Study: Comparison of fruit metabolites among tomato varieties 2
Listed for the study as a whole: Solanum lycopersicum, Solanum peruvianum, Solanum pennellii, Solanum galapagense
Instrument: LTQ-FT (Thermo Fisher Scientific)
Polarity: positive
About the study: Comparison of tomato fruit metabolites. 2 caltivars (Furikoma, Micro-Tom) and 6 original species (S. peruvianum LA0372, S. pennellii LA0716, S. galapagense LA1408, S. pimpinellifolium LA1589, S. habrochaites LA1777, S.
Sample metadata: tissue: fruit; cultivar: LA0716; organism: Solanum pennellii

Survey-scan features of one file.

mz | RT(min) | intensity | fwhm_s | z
592.410 | 23.02 | 2.8e4 | 7 | -
143.118 | 23.02 | 1.5e4 | 38 | -
338.180 | 23.05 | 3.1e4 | 9 | -
709.310 | 23.05 | 2.7e4 | 7 | -
595.386 | 23.05 | 2.3e4 | 11 | -
988.516 | 23.08 | 1.1e5 | 7 | 1
303.144 | 23.08 | 8.9e4 | 7 | -
974.535 | 23.08 | 8.0e4 | 5 | -
1004.510 | 23.08 | 7.0e4 | 7 | -
198.185 | 23.08 | 1.7e4 | 34 | -
818.916 | 23.08 | 1.4e4 | 14 | -
309.998 | 23.08 | 1.4e4 | 42 | -
658.329 | 23.11 | 1.8e5 | 9 | 1
641.303 | 23.11 | 1.4e5 | 9 | 1
338.182 | 23.11 | 1.1e5 | 9 | -
142.098 | 23.11 | 8.8e4 | 9 | -
929.433 | 23.11 | 3.9e4 | 11 | 1
266.233 | 23.11 | 3.3e4 | 24 | -
686.361 | 23.11 | 2.6e4 | 9 | -
491.156 | 23.11 | 1.8e4 | 7 | -
359.111 | 23.11 | 1.6e4 | 7 | -
517.773 | 23.11 | 1.2e4 | 21 | -
321.152 | 23.14 | 8.4e4 | 9 | -
1081.548 | 23.14 | 4.0e4 | 7 | -
679.284 | 23.14 | 3.9e4 | 9 | -
679.260 | 23.14 | 3.8e4 | 9 | -
978.481 | 23.14 | 2.6e4 | 7 | -
663.285 | 23.14 | 2.3e4 | 9 | -
641.290 | 23.14 | 1.8e4 | 7 | -
321.160 | 23.14 | 1.5e4 | 9 | -
1018.561 | 23.17 | 1.1e5 | 9 | -
143.118 | 23.17 | 1.4e4 | 7 | -
377.042 | 23.20 | 5.7e4 | 55 | -
1106.578 | 23.20 | 3.8e4 | 7 | -
810.381 | 23.20 | 1.2e4 | 24 | 1
521.166 | 23.23 | 7.9e4 | 7 | -
379.039 | 23.23 | 5.6e4 | 43 | -
1079.500 | 23.23 | 1.7e4 | 7 | -
677.283 | 23.26 | 1.1e5 | 9 | 1
851.300 | 23.26 | 2.1e4 | 9 | -
677.269 | 23.26 | 1.4e4 | 7 | -
382.030 | 23.26 | 1.2e4 | 18 | -
1139.654 | 23.26 | 1.2e4 | 24 | -
463.124 | 23.29 | 6.1e4 | 7 | -
378.039 | 23.29 | 3.1e4 | 24 | -
978.414 | 23.29 | 1.9e4 | 20 | -
477.133 | 23.32 | 3.4e4 | 7 | -
1211.608 | 23.32 | 2.3e4 | 17 | -
249.206 | 23.34 | 2.9e4 | 10 | -
381.036 | 23.37 | 1.7e4 | 13 | -
810.435 | 23.37 | 1.2e4 | 12 | 2
303.144 | 23.40 | 1.3e5 | 8 | 1
338.181 | 23.40 | 1.1e5 | 8 | 1
740.460 | 23.40 | 3.8e4 | 10 | -
303.141 | 23.40 | 2.1e4 | 10 | -
663.285 | 23.40 | 1.6e4 | 7 | -
521.166 | 23.43 | 1.5e5 | 13 | 1
978.481 | 23.43 | 3.4e4 | 7 | -
929.432 | 23.43 | 3.2e4 | 11 | -
641.303 | 23.43 | 3.0e4 | 10 | -
686.362 | 23.43 | 2.8e4 | 8 | -
658.316 | 23.43 | 2.7e4 | 7 | -
521.158 | 23.43 | 2.3e4 | 14 | -
359.111 | 23.43 | 2.0e4 | 7 | -
970.995 | 23.43 | 1.7e4 | 10 | -
999.452 | 23.45 | 4.7e4 | 6 | -
142.098 | 23.48 | 7.5e4 | 6 | -
549.235 | 23.48 | 2.1e4 | 6 | -
381.036 | 23.48 | 2.1e4 | 10 | -
479.119 | 23.51 | 1.2e5 | 8 | -
457.208 | 23.51 | 9.2e4 | 8 | 1
479.213 | 23.51 | 2.9e4 | 8 | -
479.112 | 23.51 | 1.9e4 | 8 | -
239.212 | 23.51 | 1.8e4 | 28 | -
317.160 | 23.51 | 1.5e4 | 8 | -
457.201 | 23.51 | 1.3e4 | 6 | -
514.251 | 23.53 | 1.9e4 | 8 | -
497.224 | 23.53 | 1.5e4 | 6 | -
399.238 | 23.56 | 2.0e4 | 18 | -
507.150 | 23.58 | 6.5e4 | 7 | -
517.134 | 23.58 | 4.1e4 | 8 | -
970.540 | 23.61 | 2.5e4 | 7 | -
143.118 | 23.61 | 1.3e4 | 29 | -
343.103 | 23.64 | 3.0e4 | 10 | -
693.277 | 23.64 | 2.7e4 | 8 | -
835.304 | 23.64 | 2.1e4 | 11 | -
853.314 | 23.64 | 1.6e4 | 11 | -
810.380 | 23.64 | 1.4e4 | 32 | -
142.098 | 23.67 | 7.5e4 | 28 | -
382.030 | 23.67 | 1.4e4 | 46 | -
912.533 | 23.69 | 3.8e4 | 6 | -
1375.619 | 23.69 | 3.7e4 | 8 | 1
628.825 | 23.69 | 3.5e4 | 10 | -
688.313 | 23.69 | 2.9e4 | 6 | -
381.036 | 23.69 | 1.9e4 | 8 | -
391.285 | 23.69 | 1.2e4 | 13 | -
493.134 | 23.72 | 1.3e5 | 11 | 1
493.127 | 23.72 | 2.1e4 | 8 | -
1373.602 | 23.72 | 1.4e4 | 6 | -
810.884 | 23.72 | 1.1e4 | 40 | -
1296.169 | 23.75 | 5.7e4 | 7 | 1
1296.503 | 23.75 | 5.7e4 | 7 | -
1296.837 | 23.75 | 4.9e4 | 7 | -
317.160 | 23.75 | 3.1e4 | 7 | -
810.434 | 23.75 | 1.3e4 | 27 | -
377.042 | 23.78 | 5.8e4 | 21 | -
479.213 | 23.78 | 5.1e4 | 8 | -
427.160 | 23.78 | 2.6e4 | 13 | -
514.250 | 23.78 | 2.2e4 | 8 | -
515.213 | 23.78 | 1.9e4 | 15 | -
236.184 | 23.80 | 6.0e4 | 43 | -
507.150 | 23.80 | 3.5e4 | 10 | -
1120.591 | 23.83 | 4.0e4 | 7 | 1
560.799 | 23.83 | 3.5e4 | 8 | 2
266.233 | 23.83 | 3.2e4 | 43 | -
664.442 | 23.83 | 2.6e4 | 10 | -
540.604 | 23.83 | 1.4e4 | 33 | -
519.150 | 23.86 | 3.3e4 | 8 | -
454.153 | 23.86 | 2.4e4 | 14 | -
379.039 | 23.89 | 5.7e4 | 18 | -
1495.764 | 23.89 | 1.5e4 | 28 | -
1103.703 | 23.89 | 1.3e4 | 23 | -
249.206 | 23.92 | 3.4e4 | 43 | -
1139.654 | 23.97 | 1.4e4 | 46 | -
609.183 | 24.00 | 1.0e5 | 8 | 1
507.150 | 24.00 | 1.0e5 | 7 | -
303.141 | 24.00 | 3.3e4 | 10 | -
321.154 | 24.00 | 2.8e4 | 8 | -
239.212 | 24.00 | 1.8e4 | 12 | -
198.185 | 24.00 | 1.8e4 | 17 | -
609.171 | 24.00 | 1.6e4 | 7 | -
507.143 | 24.00 | 1.6e4 | 7 | -
241.594 | 24.00 | 1.2e4 | 10 | -
658.329 | 24.03 | 5.5e4 | 5 | -
929.430 | 24.03 | 2.4e4 | 8 | -
338.181 | 24.03 | 2.4e4 | 6 | -
525.197 | 24.06 | 3.5e4 | 6 | -
595.167 | 24.06 | 3.3e4 | 6 | -
610.274 | 24.06 | 2.9e4 | 91 | -
437.124 | 24.06 | 1.5e4 | 12 | -
381.036 | 24.08 | 2.0e4 | 32 | -
639.192 | 24.11 | 5.2e4 | 8 | -
321.155 | 24.11 | 4.2e4 | 10 | -
198.185 | 24.11 | 1.6e4 | 11 | -
142.098 | 24.14 | 6.0e4 | 17 | 1
609.291 | 24.14 | 3.0e4 | 99 | -
707.292 | 24.14 | 1.6e4 | 12 | -
236.184 | 24.17 | 5.5e4 | 15 | -
266.233 | 24.17 | 3.3e4 | 15 | -
625.177 | 24.17 | 2.2e4 | 7 | -
541.281 | 24.17 | 2.2e4 | 28 | -
382.029 | 24.17 | 1.1e4 | 10 | -
501.139 | 24.22 | 3.6e4 | 15 | 1
239.212 | 24.22 | 3.3e4 | 7 | -
1199.605 | 24.28 | 6.0e4 | 7 | 1
249.206 | 24.28 | 3.2e4 | 44 | -
376.047 | 24.28 | 1.3e4 | 12 | -
469.354 | 24.31 | 2.1e4 | 61 | -
207.159 | 24.31 | 1.4e4 | 53 | -
578.405 | 24.36 | 1.5e4 | 41 | -
198.185 | 24.36 | 1.4e4 | 37 | -
818.413 | 24.36 | 1.4e4 | 37 | 2
527.212 | 24.39 | 7.1e4 | 13 | 1
527.205 | 24.39 | 1.4e4 | 13 | -
810.433 | 24.39 | 1.3e4 | 22 | -
309.998 | 24.42 | 1.3e4 | 77 | -
143.118 | 24.42 | 1.2e4 | 10 | -
429.176 | 24.45 | 3.1e4 | 14 | -
634.301 | 24.45 | 2.9e4 | 15 | -
380.028 | 24.45 | 2.2e4 | 209 | -
1050.549 | 24.47 | 7.2e4 | 7 | 1
377.042 | 24.47 | 6.3e4 | 43 | -
525.778 | 24.47 | 2.4e4 | 7 | -
493.301 | 24.47 | 2.2e4 | 10 | -
709.308 | 24.50 | 3.5e4 | 8 | 1
235.178 | 24.50 | 2.8e4 | 30 | -
544.239 | 24.50 | 1.8e4 | 13 | -
382.029 | 24.50 | 1.6e4 | 45 | -
380.033 | 24.53 | 1.2e5 | 175 | -
819.402 | 24.53 | 3.6e4 | 7 | -
801.391 | 24.53 | 2.7e4 | 6 | -
1119.727 | 24.53 | 2.1e4 | 66 | -
1123.679 | 24.53 | 1.3e4 | 94 | -
639.338 | 24.53 | 1.3e4 | 8 | -
266.233 | 24.56 | 3.4e4 | 29 | -
437.124 | 24.56 | 2.1e4 | 15 | -
321.155 | 24.58 | 1.4e5 | 10 | 1
658.329 | 24.58 | 4.1e4 | 7 | -
929.430 | 24.58 | 2.2e4 | 10 | -
233.102 | 24.58 | 1.6e4 | 7 | -
249.580 | 24.58 | 1.5e4 | 8 | -
1099.350 | 24.61 | 2.7e4 | 7 | 2
519.150 | 24.61 | 2.5e4 | 7 | -
239.212 | 24.61 | 2.2e4 | 19 | -
1100.102 | 24.61 | 2.2e4 | 10 | -
1118.724 | 24.64 | 3.0e4 | 85 | -
1197.590 | 24.70 | 3.5e4 | 7 | -
964.434 | 24.70 | 2.5e4 | 28 | 1
1154.573 | 24.70 | 1.5e4 | 7 | -
469.354 | 24.73 | 1.9e4 | 31 | -
